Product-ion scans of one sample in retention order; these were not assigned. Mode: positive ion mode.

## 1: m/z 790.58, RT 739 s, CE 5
227.20 63
319.33 42
355.06 74
426.11 100
709.17 50
773.54 76
784.97 71
790.57 39
790.65 45

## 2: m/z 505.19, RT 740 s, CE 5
80.30 28
201.04 18
255.08 23
298.32 32
309.96 29
393.73 19
442.17 27
468.18 22
475.35 43
505.18 24
505.19 56
505.20 100

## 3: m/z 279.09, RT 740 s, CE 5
51.38 3
73.27 4
77.92 2
85.14 3
86.67 3
86.81 3
93.06 2
94.99 3
97.11 2
103.48 4
124.06 2
137.71 2
144.49 2
147.09 2
148.35 4
149.02 2
159.55 3
160.09 2
164.14 2
164.21 2
166.15 2
184.12 4
201.04 33
202.04 6
203.17 2
216.85 2
219.06 2
220.31 2
222.84 2
227.10 4
237.39 3
246.37 2
247.03 2
250.51 2
254.48 4
279.09 100

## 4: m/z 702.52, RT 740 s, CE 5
69.02 3
76.90 3
99.07 3
129.67 5
135.09 6
141.41 3
149.50 4
164.30 6
227.20 20
229.79 3
238.84 4
253.49 3
271.22 8
280.42 7
280.85 3
289.80 3
348.46 4
358.53 3
358.99 3
359.61 3
424.76 4
450.74 4
455.22 3
538.98 3
543.66 3
555.90 4
561.86 3
567.33 5
635.48 4
639.27 3
656.89 3
680.94 9
683.09 3
685.49 6
702.45 4
702.52 100

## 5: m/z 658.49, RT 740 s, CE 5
81.40 8
113.05 9
215.01 8
227.20 44
227.52 10
271.22 10
380.49 10
468.37 15
507.12 14
551.79 11
566.96 6
579.76 8
615.84 13
630.48 15
641.45 23
641.47 10
642.61 12
658.38 19
658.42 10
658.49 100
658.55 11
658.65 12

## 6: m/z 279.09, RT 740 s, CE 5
78.09 2
80.65 2
124.03 3
154.07 4
165.04 1
173.04 3
183.03 2
199.03 2
200.93 2
201.04 24
213.03 2
215.52 2
216.84 2
224.79 2
234.87 5
235.52 2
256.47 1
265.19 3
267.61 2
279.09 100

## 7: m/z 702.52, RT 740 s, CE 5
62.26 8
113.05 7
159.43 17
168.32 12
227.20 92
229.20 13
373.12 7
412.39 6
533.12 7
557.05 8
557.18 5
565.21 10
611.80 8
638.69 31
664.39 6
685.51 13
686.50 16
702.49 29
702.52 100

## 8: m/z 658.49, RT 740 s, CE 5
95.39 6
177.10 5
185.55 5
227.20 34
227.20 31
229.78 10
273.15 6
278.90 7
393.29 3
415.89 3
564.78 5
576.40 4
615.64 9
639.49 4
640.69 4
641.47 5
642.47 7
658.49 100

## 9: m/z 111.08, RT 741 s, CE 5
50.03 82
50.55 73
50.95 42
53.10 45
59.37 66
60.77 54
63.38 85
64.07 70
66.96 72
67.38 45
68.35 60
72.99 52
75.92 64
79.90 100
82.89 60
82.89 43
89.58 53
91.73 42
93.04 48
93.93 73
94.90 88
100.84 42
101.12 45
111.08 85

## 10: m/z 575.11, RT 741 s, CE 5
66.58 53
67.04 18
131.06 25
157.67 68
167.07 25
190.26 26
236.85 24
269.47 44
271.64 19
284.42 25
332.10 24
369.00 20
386.70 28
401.51 20
448.30 30
454.60 25
463.85 35
465.75 21
471.10 35
481.06 60
483.98 26
493.05 35
517.36 38
523.55 24
531.22 19
572.69 55
575.11 100
575.12 64
575.48 24
575.50 20

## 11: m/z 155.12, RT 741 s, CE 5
100.07 82
125.03 58
153.06 64
155.09 100

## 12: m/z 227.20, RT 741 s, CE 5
193.97 12
216.68 35
227.18 17
227.19 100

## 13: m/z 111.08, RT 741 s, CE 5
111.09 100

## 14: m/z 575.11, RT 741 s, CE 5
53.83 11
206.59 15
238.50 6
419.10 7
435.85 18
480.06 12
534.02 13
547.82 9
553.28 8
565.23 10
574.80 16
575.11 100

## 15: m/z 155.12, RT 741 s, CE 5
105.30 48
114.97 48
131.20 100
155.08 100
155.12 52

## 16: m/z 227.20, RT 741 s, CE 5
149.04 14
171.11 33
204.09 19
212.07 14
227.14 17
227.20 100

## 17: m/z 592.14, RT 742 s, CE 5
55.17 10
60.06 7
68.36 7
70.22 10
112.35 6
119.44 8
131.12 8
131.90 10
147.00 6
159.24 16
165.45 7
170.96 11
191.26 11
228.62 11
246.10 7
251.07 9
256.23 8
281.32 6
287.92 10
303.14 12
351.65 8
354.32 7
357.36 11
374.71 11
382.01 10
391.22 14
408.55 7
413.38 7
418.44 7
475.04 8
494.31 7
506.03 9
575.12 100
576.11 52
577.13 16
592.14 30

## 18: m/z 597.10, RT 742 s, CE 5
114.96 4
114.98 12
117.39 4
182.69 4
228.20 5
235.08 3
277.14 4
299.77 3
313.25 4
314.11 9
351.97 5
357.76 4
392.47 7
393.92 8
411.55 4
429.17 4
481.84 8
482.00 4
491.40 4
492.02 8
503.11 4
528.11 6
529.73 5
530.16 7
548.35 11
551.62 4
552.48 5
557.22 6
557.84 5
590.45 3
593.17 4
596.82 4
597.10 100
597.25 5
597.43 8
597.48 7

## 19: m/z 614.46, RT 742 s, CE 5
111.29 8
133.06 21
227.19 36
227.20 28
228.20 13
240.09 6
240.26 20
252.50 11
274.68 6
278.34 9
281.24 9
311.12 9
312.46 11
367.65 9
397.83 9
399.26 15
501.17 8
527.34 6
528.05 17
539.76 13
564.33 11
575.67 12
585.77 7
591.91 11
597.42 6
597.43 10
597.45 16
598.43 7
614.36 11
614.47 100

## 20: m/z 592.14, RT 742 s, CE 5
331.23 4
339.45 5
367.98 4
368.02 3
397.19 5
397.89 5
413.22 3
464.02 5
475.35 3
478.93 9
482.97 4
505.11 5
543.11 9
554.11 3
557.54 4
565.73 4
575.12 100
575.22 3
575.49 5
575.61 3
575.93 3
576.11 5
576.12 12
576.13 7
576.19 4
577.13 15
584.96 8
592.15 20

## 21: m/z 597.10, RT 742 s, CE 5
215.74 6
227.20 10
269.25 4
392.53 3
442.76 2
453.74 3
502.82 3
503.37 6
510.42 4
597.10 100
597.14 6
597.16 3
597.25 3
597.40 4

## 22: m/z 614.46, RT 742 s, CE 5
133.99 7
169.43 7
227.19 42
227.29 6
227.33 8
227.73 7
228.18 7
229.20 4
283.17 7
422.07 5
516.88 6
542.35 8
575.11 13
580.44 10
597.42 8
614.08 13
614.46 100

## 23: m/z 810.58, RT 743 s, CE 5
54.08 23
80.73 21
88.54 25
91.18 27
166.11 33
187.16 37
201.98 26
202.64 27
203.23 24
227.99 24
237.56 20
241.81 24
259.69 21
269.84 28
308.54 20
310.43 20
333.42 21
371.95 32
390.48 20
401.55 24
452.58 33
473.84 28
484.80 35
501.03 24
529.02 22
542.60 21
566.33 25
572.95 35
591.42 22
606.22 32
607.98 33
684.36 31
693.16 24
702.01 27
789.92 26
810.59 100

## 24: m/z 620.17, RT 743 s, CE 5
62.51 41
81.98 50
234.37 27
244.87 43
262.45 39
268.93 20
276.18 27
297.88 20
324.08 34
361.97 28
372.05 27
425.79 20
437.80 31
449.28 64
458.94 51
494.71 20
519.00 43
557.58 70
557.79 27
562.13 22
602.30 23
614.18 30
616.13 26
617.82 24
620.16 100
620.19 54
620.44 30

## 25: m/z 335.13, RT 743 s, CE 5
98.16 100
193.16 20
209.12 22
210.20 12
225.02 18
227.08 13
296.15 12
298.13 12
332.09 11
335.13 59

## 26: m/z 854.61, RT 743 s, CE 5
119.58 22
149.12 17
168.83 16
180.93 30
197.31 35
296.90 56
311.21 17
448.08 19
476.43 17
491.91 44
499.94 24
503.95 52
506.97 27
525.16 26
544.17 28
577.69 17
595.15 23
606.65 37
684.23 23
689.80 20
706.98 33
736.35 40
775.80 44
848.22 48
854.40 31
854.42 26
854.61 100
854.77 22

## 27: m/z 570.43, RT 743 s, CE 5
72.38 70
108.62 21
169.67 35
186.02 22
201.64 23
217.55 23
227.19 100
227.20 36
228.20 22
246.09 20
265.66 97
358.32 17
404.21 22
553.39 58
553.41 23
554.41 27
555.42 36
570.42 99
570.44 78

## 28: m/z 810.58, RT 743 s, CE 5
86.50 19
292.23 10
326.22 10
467.78 12
590.82 12
625.49 18
694.83 16
706.40 26
771.34 10
793.56 30
799.67 13
810.59 100

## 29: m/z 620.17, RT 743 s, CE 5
255.25 33
296.04 24
426.11 31
462.88 29
480.20 18
483.36 17
497.38 49
513.07 19
538.66 36
542.85 100
575.11 33
577.12 19
616.94 25
620.40 19
620.42 28

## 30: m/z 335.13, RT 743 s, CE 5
50.47 100
108.96 37
118.84 58
170.99 38
211.07 43
255.09 50
298.06 23
298.13 27
321.31 32
335.13 43

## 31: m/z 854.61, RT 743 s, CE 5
66.17 49
67.23 49
77.23 51
143.60 44
231.47 25
453.01 39
546.55 30
622.10 25
769.04 32
854.61 100
854.66 40

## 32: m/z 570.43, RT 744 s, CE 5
120.99 8
215.12 10
227.20 100
227.61 9
229.04 12
271.22 11
281.94 7
301.66 7
330.79 7
397.27 16
431.20 8
472.25 17
511.40 10
527.79 8
554.41 11
570.32 13
570.43 98
570.57 10

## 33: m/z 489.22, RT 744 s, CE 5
51.21 76
55.21 38
58.21 32
61.53 31
72.41 31
73.78 100
82.36 33
82.73 36
87.56 31
97.02 32
109.04 35
126.49 56
145.81 39
146.65 31
162.25 37
205.57 32
214.77 37
215.10 56
237.97 32
307.22 36
312.84 33
317.25 43
338.06 65
348.00 31
359.20 60
387.96 42
387.99 45
398.29 31
400.14 50
401.17 31
405.50 36
443.29 37
446.81 32
458.90 61
475.85 43
489.21 87

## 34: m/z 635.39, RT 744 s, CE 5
61.10 31
76.71 31
110.57 22
151.60 37
162.81 28
189.44 39
189.81 21
193.07 28
222.91 28
228.25 40
272.60 24
277.78 25
279.65 24
349.87 50
356.42 34
388.01 62
402.51 33
432.53 49
460.30 22
527.06 31
531.89 33
554.91 34
564.43 28
576.93 24
595.43 25
614.11 22
620.38 79
629.26 36
635.18 64
635.25 24
635.37 39
635.39 100
635.41 50
635.46 27
635.52 28
635.54 85

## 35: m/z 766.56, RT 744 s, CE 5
51.80 21
68.81 20
90.49 25
98.59 25
181.92 49
198.89 41
244.10 23
249.06 32
276.45 20
407.32 38
423.31 29
427.36 21
460.63 29
469.57 38
494.10 21
494.20 20
645.49 27
645.68 23
711.56 21
734.06 38
735.26 41
761.37 23
766.55 100
766.57 25

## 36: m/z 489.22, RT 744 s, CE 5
99.51 32
298.73 22
301.86 30
331.19 22
360.22 17
396.22 24
404.96 17
408.04 17
421.20 20
431.28 17
433.33 24
471.33 26
489.22 100
489.23 20
489.29 46

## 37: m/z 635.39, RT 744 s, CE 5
57.89 15
63.10 27
66.41 14
281.25 11
476.21 12
477.52 20
487.36 64
503.26 27
611.39 100
635.39 76

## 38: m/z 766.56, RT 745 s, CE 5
133.08 8
261.21 7
291.23 14
410.22 9
507.70 8
594.35 7
707.84 8
727.53 11
749.54 11
766.54 15
766.56 100

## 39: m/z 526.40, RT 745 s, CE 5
55.55 74
58.72 36
65.85 50
77.27 42
82.78 31
89.59 32
92.71 30
95.11 58
105.28 44
107.19 37
119.86 61
129.84 44
151.09 36
185.29 36
188.82 30
189.84 32
205.83 30
217.75 30
227.20 73
229.19 33
230.55 30
266.26 37
270.19 49
271.52 33
310.05 44
325.79 33
358.56 46
363.21 43
368.05 43
390.03 54
402.81 96
482.72 32
504.94 52
510.38 39
526.39 71
526.40 100

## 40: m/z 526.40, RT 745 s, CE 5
58.66 17
66.93 15
68.14 19
84.65 10
114.31 20
132.17 13
151.97 13
195.36 12
204.28 13
205.11 26
227.19 39
227.20 100
230.93 10
233.57 17
305.28 13
305.46 11
314.75 9
314.86 9
346.03 25
349.22 10
351.66 11
387.02 10
438.88 10
451.61 10
453.33 25
476.36 14
477.35 9
490.38 18
507.39 23
508.37 14
509.38 30
511.34 12
512.37 37
526.41 24
526.43 16
526.76 10

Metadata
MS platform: Waters SYNAPT G2-S
